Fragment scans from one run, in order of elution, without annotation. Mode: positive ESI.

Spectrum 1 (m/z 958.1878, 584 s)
958.1815:100 956.2169:15 955.9963:10 955.7310:13 955.6439:13 954.7203:10 949.6665:10 899.6558:8 854.5842:8 853.5835:16 798.2162:10 795.5421:19 793.4675:10 737.5072:15 679.4620:9 678.4358:8 622.4324:8 621.4219:18 563.3728:16 505.3393:14 447.2850:10 389.2658:10 337.1032:12 255.1565:11 233.1735:15 176.1396:17 117.0917:20 115.0776:8 101.0931:8 99.0782:9 87.0471:10

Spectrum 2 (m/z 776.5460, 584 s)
773.5654:40 737.4999:57 680.4718:23 621.4122:32 612.4194:28 554.8759:25 554.3831:42 553.8638:23 525.3492:32 505.3391:43 496.8342:27 496.3367:44 467.3087:79 447.2905:53 438.2899:72 409.7667:43 409.2696:59 389.2504:41 380.2466:37 371.2436:43 331.2210:23 325.2177:28 305.8730:41 291.2141:23 233.1728:60 206.1397:22 186.1272:35 175.1325:100 166.1287:21 157.1250:34 117.0923:59 115.0745:32 108.0868:21 99.0799:63 87.0446:51 81.0301:22

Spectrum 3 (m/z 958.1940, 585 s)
958.1874:100 956.2136:18 955.7007:21 955.3344:13 953.6754:11 911.6265:15 854.5710:10 853.5785:15 796.5556:13 795.5498:26 793.5330:11 783.8868:15 737.5038:25 735.4754:10 679.4600:21 622.4279:11 621.4234:15 563.3685:21 447.2948:15 389.7783:10 389.2724:12 353.2319:10 331.2301:20 233.1728:15 157.1051:12 117.0936:27 115.0729:14 99.0811:14 87.0428:20

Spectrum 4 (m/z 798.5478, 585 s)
798.5523:100 796.9006:23 796.5593:22 796.4924:5 795.5518:8 795.5032:9 795.4541:4 794.4916:13 781.5313:9 737.4733:4 684.8706:4 679.0488:4 665.4510:4 563.3687:5 517.3407:5 505.3281:4 475.6631:4 447.2972:6 380.2346:4 363.9063:5 255.1563:4 244.1617:5 157.1232:5 117.0914:9 99.0802:6

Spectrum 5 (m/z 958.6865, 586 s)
958.6895:100 957.1793:20 956.6894:5 956.2122:13 955.7019:9 954.9753:5 949.6810:6 912.6397:5 899.2853:4 873.5786:5 853.5788:5 796.5591:6 795.5473:8 737.5092:7 679.4678:13 621.4197:10 563.3701:9 505.3481:10 447.2937:8 389.2542:7 273.1912:4 233.1732:7 186.1230:5 175.1335:6 117.0932:11 115.0745:5 99.0807:6

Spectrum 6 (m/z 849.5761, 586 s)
849.5740:100 848.0476:7 847.9150:26 847.8082:6 847.7579:7 847.5981:42 847.2571:71 847.0919:22 846.9106:33 846.6608:8 846.2632:8 845.9363:10 845.6024:19 845.0790:8 827.5887:8 827.0691:6 827.0149:7 826.5706:11 808.9901:6 798.8867:6 798.5460:17 798.2129:8 797.5456:8 783.8714:8 679.5244:9 637.4081:6 518.6203:6 488.3089:7 365.1339:7 355.0684:9 264.8476:13 190.9068:7 157.1201:12 101.0704:10 99.0822:6 81.0310:9

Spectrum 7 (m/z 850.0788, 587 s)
850.0751:100 848.4053:6 848.2542:13 848.1033:19 847.9141:32 847.5818:74 847.4825:9 847.2501:89 847.1030:30 846.9166:49 846.8206:6 846.6659:6 846.6044:12 846.5654:8 845.9296:6 827.0751:12 826.5604:12 798.8834:7 798.5442:9 798.2117:10 797.5247:6 784.1924:6 680.5240:8 679.5378:17 679.4731:7 569.3243:6 439.2773:6 438.2816:7 420.1853:6 365.1413:9 175.1356:6 157.1199:10 117.0892:8 101.0730:10 99.0798:12 81.0322:6

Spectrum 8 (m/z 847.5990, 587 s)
846.0861:16 845.9297:18 845.5863:60 845.2676:28 845.0699:80 844.5743:100 844.4191:16 844.0566:58 843.9167:17 843.6915:14 843.5551:44 843.4946:11 827.0833:10 826.5642:20 808.0032:10 806.5360:14 806.1238:10 805.5269:18 797.5499:11 796.5419:12 680.5268:30 679.5281:23 613.3677:9 603.4066:14 429.3022:9 397.2729:15 361.9203:11 337.1137:15 293.2079:17 203.1248:10 157.1225:32 133.0817:10 99.0781:14

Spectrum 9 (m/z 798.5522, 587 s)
798.5502:100 796.8981:16 796.5618:14 795.5463:11 794.4826:4 791.5692:3 791.2305:5 781.5192:3 780.7646:4 766.4942:3 738.5042:5 680.4830:4 665.4853:3 489.3140:4 447.2940:3 438.2873:6 380.2442:5 365.1389:5 363.9206:3 358.2386:4 337.1006:6 305.8688:4 301.1970:4 215.1423:4 195.1505:6 179.1180:4 117.0876:7 115.0708:3 99.0787:4 87.0426:6

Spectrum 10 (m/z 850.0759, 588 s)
850.0804:100 848.2397:12 848.1071:10 847.9118:20 847.5929:68 847.4688:5 847.2519:54 847.0963:37 846.9180:51 846.5901:10 846.2689:4 845.9249:15 827.5652:4 827.0780:7 826.5674:12 805.5383:7 798.8820:9 798.5515:8 798.2268:9 681.5417:7 680.5328:35 680.4671:5 679.5253:57 584.3896:4 525.3551:4 438.2903:4 402.9794:4 398.2722:5 397.2736:21 337.1063:4 215.1471:5 157.1234:6 101.0726:4 97.0635:5 87.0426:10 81.0313:7

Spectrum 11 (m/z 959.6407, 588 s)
959.6414:100 958.1036:4 957.9976:3 957.6682:28 957.5922:4 957.1613:20 956.9975:2 956.7164:3 956.1827:3 955.6979:5 950.6735:3 950.1966:3 949.6700:2 937.6470:5 937.1363:6 936.6331:10 911.6243:3 853.5837:9 796.5495:3 795.5363:8 738.5050:4 737.5049:5 680.4611:3 679.4539:4 622.4266:4 621.4127:6 563.3759:8 505.3386:4 447.2882:3 389.2513:3 253.1433:3 175.1318:7 157.1212:4 117.0922:9 87.0441:17 81.0312:4

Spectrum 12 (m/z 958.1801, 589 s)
958.1859:100 956.2040:7 955.6855:21 955.3415:6 955.1975:8 938.1359:8 937.6358:19 937.1411:24 936.6415:25 911.6060:7 874.1071:6 854.5958:8 853.5863:14 823.5267:8 795.5381:9 737.5030:11 680.4688:13 679.4556:16 661.4638:6 622.4290:7 621.4213:16 564.3728:9 563.3777:28 505.3441:10 447.2962:13 371.2373:10 302.2161:6 233.1778:13 175.1347:11 157.1233:14 117.0891:15 99.0815:9 87.0442:48

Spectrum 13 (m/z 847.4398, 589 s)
845.9335:7 845.5978:26 845.2559:10 845.0770:12 844.5671:19 844.0597:23 843.5605:19 827.5809:5 827.0756:4 805.5330:3 798.5714:3 798.0674:3 681.5367:11 680.5287:47 679.5275:100 678.5023:4 677.4998:3 398.2758:6 397.2695:19 235.1545:4 117.0893:3 101.0955:4 99.0807:7 87.0456:5

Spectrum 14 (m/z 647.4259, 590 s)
647.4268:55 644.4503:7 621.4212:11 563.3787:9 525.3536:4 506.3457:4 505.3412:6 496.3344:5 447.3073:6 409.7757:6 409.2754:5 371.2365:7 338.1132:7 337.1042:100 331.2287:5 305.8736:6 302.2102:5 273.1897:6 267.1773:5 244.1652:8 233.1779:5 215.1453:6 211.0927:7 200.1259:6 157.1070:6 117.0927:12 81.0313:5

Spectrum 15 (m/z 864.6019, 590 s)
864.5993:100 862.9287:17 862.5976:33 862.2588:67 862.1352:15 861.9199:77 861.5866:57 861.2518:33 861.1640:7 860.9234:30 860.7031:5 860.5776:32 860.2504:23 854.1148:5 845.9031:5 845.2599:5 830.5552:4 805.2015:4 788.0239:4 785.5547:6 777.6775:4 759.4995:5 737.5078:6 699.4885:4 695.5112:4 641.4048:5 573.3173:4 536.3605:4 469.3202:5 409.2800:8 330.2087:4 319.2151:4 255.2296:10 244.1684:6 115.0833:5 87.0447:9

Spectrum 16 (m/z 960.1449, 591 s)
960.1434:100 958.4592:1 958.3239:1 958.1764:23 957.6619:30 957.1608:22 956.9852:1 956.7399:1 955.7054:2 950.1806:1 939.6376:1 938.1369:1 937.6386:3 937.1365:5 936.6368:9 911.6275:2 908.1130:1 795.5440:2 790.5861:1 738.5002:1 737.4962:2 679.4508:2 621.4260:1 563.3788:1 515.3192:1 505.3409:2 447.2865:1 371.2386:1 256.1668:1 233.1762:1 229.1424:2 203.1327:1 117.0924:3 99.0791:2 87.0442:9 81.0312:3

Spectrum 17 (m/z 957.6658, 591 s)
957.6634:100 955.7049:15 955.6250:11 955.2092:19 954.6838:16 953.6741:14 953.1404:8 938.1458:26 937.6365:36 937.1395:57 936.6440:18 911.6365:12 907.6114:8 872.5862:8 853.5916:14 795.5427:14 783.5523:8 738.5089:9 737.5020:30 680.4586:10 679.4644:21 622.4183:8 621.4243:11 563.3791:16 505.3451:14 447.2832:11 417.2419:15 389.2430:11 273.1634:8 233.1727:23 229.1463:8 203.1262:19 175.1318:10 145.0856:10 117.0906:10 87.0437:69

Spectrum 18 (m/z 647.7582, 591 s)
647.7571:47 646.1071:4 644.4833:5 621.4146:7 617.4487:6 563.3721:10 525.3527:11 505.3393:6 467.8114:6 447.2940:5 429.2797:5 409.2716:7 389.2528:8 380.7442:4 380.2466:4 345.2255:5 338.1045:20 337.1045:100 337.0615:6 331.2174:4 325.2264:10 313.1995:6 273.1876:14 267.1761:12 248.1714:8 247.8313:5 229.1459:6 211.0952:5 200.1213:5 117.0901:9 115.0749:5

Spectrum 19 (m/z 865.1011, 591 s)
865.1003:100 863.5785:19 863.1258:16 862.9359:15 862.8528:4 862.6954:5 862.6247:27 862.5869:26 862.5087:5 862.2604:45 862.1139:13 861.9228:54 861.8326:7 861.5844:36 861.2580:21 861.1326:4 861.0015:4 860.9145:25 860.5972:5 853.5640:4 841.8951:6 787.0311:5 783.8825:6 648.4324:5 591.3829:4 585.3966:4 428.2622:4 397.0129:4 351.7204:4 341.1765:4 337.1047:8 256.2453:4 255.2314:10 215.1660:4 158.1265:5 101.0921:4

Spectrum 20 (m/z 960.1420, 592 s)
960.1426:100 958.5609:1 958.3336:2 958.1799:26 958.0165:1 957.6667:31 957.1636:29 956.9956:2 955.7089:2 938.1438:4 937.6298:3 937.1418:7 936.6411:7 907.6125:2 853.6022:1 795.5485:3 765.4888:1 763.4735:1 737.5132:2 679.4616:2 622.4413:1 563.3885:1 505.3386:1 475.2909:1 447.2966:1 417.2424:1 390.2607:1 371.2410:1 341.1968:2 337.1067:1 203.1275:3 175.1321:1 157.1239:1 117.0906:2 99.0821:2 87.0441:9

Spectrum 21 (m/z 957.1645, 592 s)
957.1642:100 955.1786:12 954.9913:7 954.6978:10 954.1704:9 953.1039:7 938.1420:11 937.6400:37 937.1424:39 936.6470:22 911.6491:10 853.5853:9 824.5472:8 795.5469:16 784.5496:7 778.5697:8 679.4727:10 621.3859:7 563.3821:8 533.3508:7 506.3591:8 475.2945:9 418.2874:8 417.2441:12 343.2279:7 341.1935:13 204.1335:10 203.1290:17 117.0906:17 115.0794:9 87.0436:62 81.0315:10

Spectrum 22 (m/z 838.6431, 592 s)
838.6376:83 836.6141:9 836.5534:16 836.0992:6 835.5605:15 821.0455:6 795.5520:8 786.5495:6 784.8784:17 784.5494:28 784.5046:16 784.2068:76 784.1029:7 783.8758:100 783.5446:81 783.3702:5 782.2281:9 757.0005:6 756.4946:8 737.5115:11 679.5291:5 678.5274:5 677.5045:6 563.3726:7 505.3396:9 496.3445:6 467.3079:8 419.2659:7 357.2224:5 337.1036:17 335.2216:7 302.2247:5 233.1757:13 117.0930:8 87.0460:7 81.0709:5

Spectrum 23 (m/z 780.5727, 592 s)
738.5021:42 737.5037:100 679.4640:37 641.4361:46 621.4134:71 613.4307:55 583.8902:40 563.3806:43 554.8690:38 554.3665:40 525.3555:72 505.3382:46 496.8367:49 496.3272:64 467.8101:45 467.3102:86 447.2965:65 438.7903:45 438.2887:55 409.7676:39 409.2664:54 389.2557:60 351.2261:36 255.2328:43 244.1683:39 175.1342:60 157.1217:50 117.0912:84 101.0960:42 99.0804:57 87.0439:45

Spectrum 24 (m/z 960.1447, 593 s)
960.1442:100 958.5218:1 958.3838:1 958.3219:2 958.1758:27 957.9914:2 957.6643:34 957.4585:1 957.1655:25 957.0215:2 956.6420:2 956.1902:2 955.6960:2 950.1510:1 938.6625:1 938.1515:1 938.1194:1 937.6417:5 937.1479:7 936.6378:6 873.0750:2 872.5675:1 793.5535:2 737.4922:2 649.4122:1 621.4199:2 475.2834:1 385.2473:1 337.1173:2 233.1749:1 203.1285:1 175.1341:2 117.0923:1 115.0747:1 99.0814:1 87.0444:8

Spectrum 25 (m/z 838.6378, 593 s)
838.6326:63 837.0279:5 836.5577:5 836.5152:6 835.5909:11 785.2207:5 784.8652:10 784.5992:6 784.5452:20 784.2059:51 783.8786:100 783.5445:55 782.5661:4 679.5226:5 679.4336:4 678.9601:5 533.3559:6 438.2810:7 409.2746:7 337.1030:10 303.2154:5 292.2072:5 175.1355:6 165.1010:5 157.1215:9 117.0957:6 101.0956:10 99.0792:6

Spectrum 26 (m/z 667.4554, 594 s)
667.4554:100 665.7982:9 665.5383:5 665.4742:7 664.4637:4 500.3755:3 499.3805:9 325.2198:4 286.8606:3 273.1936:4 267.1777:3 248.1683:5 244.1719:5 233.1743:3 175.1327:7 157.1066:4 117.0915:9 99.0823:3 81.0306:4

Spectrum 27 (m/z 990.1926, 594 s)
990.1911:100 988.6718:25 988.2202:6 988.1484:3 987.7231:28 987.2017:18 986.7468:5 986.6931:3 986.1938:13 984.8597:4 967.1771:3 960.1457:7 959.6584:6 932.5139:4 930.6124:4 912.6377:3 903.6310:4 903.3284:4 903.1320:4 868.2023:4 865.1303:5 841.5928:4 821.5711:4 787.0164:3 661.4492:4 563.3813:4 388.2493:4 337.0974:6 335.0618:3 331.2140:4 241.1708:3 175.1290:7 157.1182:3 117.0895:9 99.0829:3 87.0436:3

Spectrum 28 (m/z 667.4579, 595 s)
667.4547:100 665.7778:2 665.4733:2 664.4667:2 660.7986:2 660.1337:2 648.7644:4 603.4069:3 499.3657:3 438.2921:3 365.1381:6 344.8990:2 337.0975:3 325.1996:2 306.2045:3 302.2052:2 273.1848:3 267.1752:2 255.1543:3 247.8326:3 233.1764:3 215.1472:4 186.1254:4 175.1330:3 157.1071:3 117.0920:11 101.0970:2 99.0778:3 81.0323:6

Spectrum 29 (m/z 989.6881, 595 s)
989.6880:100 987.7040:24 987.2845:3 987.2057:10 987.1090:4 986.8469:3 986.6990:15 985.6724:3 960.6592:3 960.1293:4 959.6753:2 953.7944:4 938.3050:4 934.9105:2 912.6385:2 902.6255:4 901.5920:3 841.9234:2 819.1548:3 795.5486:6 784.2266:3 737.5082:5 677.4282:3 612.4194:3 517.4407:3 447.3005:4 360.2444:2 337.1133:6 309.0963:3 287.1782:3 261.1611:3 233.1776:3 186.1100:4 182.0940:3 175.0325:3 124.0833:3

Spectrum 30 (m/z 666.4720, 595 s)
666.4794:34 664.4577:55 663.7108:35 663.4609:100 663.1998:50 660.4579:28 563.3799:28 561.3654:31 526.3436:38 505.3303:34 499.3737:29 383.1375:28 371.2471:31 365.1389:50 342.9163:31 325.2122:37 302.2046:40 301.2177:32 247.8289:30 215.1455:57 186.1255:36 117.0919:94 87.0455:34 81.0325:31

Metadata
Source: Homo sapiens
MS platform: maXis
This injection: material: feces
Title: Danone fermentation study
MassIVE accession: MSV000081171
